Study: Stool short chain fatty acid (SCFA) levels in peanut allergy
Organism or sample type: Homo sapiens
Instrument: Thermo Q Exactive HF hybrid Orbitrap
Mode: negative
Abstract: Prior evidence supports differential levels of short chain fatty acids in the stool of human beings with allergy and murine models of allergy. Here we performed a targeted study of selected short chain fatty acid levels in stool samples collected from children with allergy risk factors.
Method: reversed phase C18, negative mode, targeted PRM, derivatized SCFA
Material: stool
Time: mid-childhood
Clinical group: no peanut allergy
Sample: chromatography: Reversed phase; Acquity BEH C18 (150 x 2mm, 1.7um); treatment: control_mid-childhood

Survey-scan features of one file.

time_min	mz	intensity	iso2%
8.32	248.8865	6.6e3	-
8.32	280.0934	1.2e4	-
8.32	187.8726	1.0e4	-
8.32	283.0853	8.5e3	-
8.32	162.8379	7.2e3	-
8.32	263.8889	6.4e3	-
8.33	257.0649	1.8e4	-
8.33	207.0654	1.3e4	-
8.33	313.0278	9.8e3	-
8.33	307.1407	7.2e3	-
8.33	340.0466	7.1e3	-
8.33	299.1590	6.2e3	-
8.33	266.9940	6.9e3	-
8.33	168.9478	6.7e3	-
8.33	201.0759	6.5e3	-
8.33	463.1215	8.7e3	-
8.35	341.1058	1.8e4	-
8.35	190.8873	6.8e3	-
8.35	349.9369	2.5e4	-
8.35	479.1325	8.7e3	-
8.35	315.1233	7.0e3	-
8.35	267.8863	6.8e3	-
8.35	210.9827	6.6e3	-
8.35	318.9516	6.6e3	-
8.35	207.9752	6.4e3	-
8.36	277.9137	7.4e3	-
8.36	237.8969	6.5e3	-
8.36	377.8664	6.3e3	-
8.36	241.8914	2.5e4	-
8.36	257.1389	1.9e4	-
8.36	185.0808	1.5e4	-
8.36	403.8778	9.6e3	-
8.36	235.8611	8.5e3	-
8.36	355.1112	6.8e3	-
8.36	412.1488	6.5e3	-
8.37	261.0585	1.5e4	-
8.37	159.9806	7.3e3	-
8.37	174.9972	1.4e4	-
8.37	255.8215	1.4e4	-
8.37	181.0164	8.6e3	-
8.37	239.9344	7.3e3	-
8.37	227.0529	6.9e3	-
8.38	261.8919	1.1e4	-
8.38	437.8478	7.1e3	-
8.38	359.1332	6.7e3	-
8.39	352.1738	2.2e4	-
8.39	425.1247	1.5e4	-
8.39	384.1846	9.5e3	-
8.39	354.1709	7.9e3	-
8.39	426.8476	6.6e3	-
8.39	315.1908	2.1e4	-
8.39	259.1546	1.8e4	-
8.39	246.9646	1.6e4	-
8.39	391.1758	8.3e3	-
8.39	197.9221	7.6e3	-
8.39	337.8884	7.5e3	-
8.39	385.1322	7.2e3	-
8.39	321.1913	6.6e3	-
8.40	385.9753	1.6e4	-
8.40	362.9020	8.3e3	-
8.40	222.9054	7.1e3	-
8.40	183.9134	6.3e3	-
8.40	229.0710	8.2e3	-
8.40	237.8969	6.4e3	-
8.41	163.9401	6.5e3	-
8.42	322.1595	1.4e4	-
8.42	283.9128	1.0e4	-
8.42	409.1297	8.5e3	-
8.42	324.9420	6.4e3	-
8.43	238.0462	1.3e4	-
8.43	485.1033	1.2e4	-
8.43	480.1114	9.4e3	-
8.43	311.1318	7.2e3	-
8.43	236.9785	6.6e3	-
8.43	197.8070	6.3e3	-
8.43	209.8329	2.0e4	-
8.43	453.0926	1.4e4	-
8.43	243.1595	1.1e4	-
8.44	241.8819	1.5e4	-
8.44	227.1281	8.4e3	-
8.44	345.1701	7.6e3	-
8.44	265.9101	6.5e3	-
8.44	353.1423	1.9e4	-
8.44	479.1326	1.1e4	-
8.44	385.1510	9.8e3	-
8.44	286.9693	9.7e3	-
8.44	280.9377	6.2e3	-
8.45	388.1701	1.2e4	-
8.45	401.1164	7.0e3	-
8.45	210.9827	6.9e3	-
8.45	242.8743	1.0e4	-
8.46	271.1184	7.8e3	-
8.46	312.9348	7.4e3	-
8.46	176.8162	6.2e3	-
8.46	359.8705	1.5e4	-
8.46	436.0731	9.7e3	-
8.46	294.9846	9.2e3	-
8.46	182.9204	6.7e3	-
8.46	168.9478	6.3e3	-
8.47	301.9178	1.4e4	-
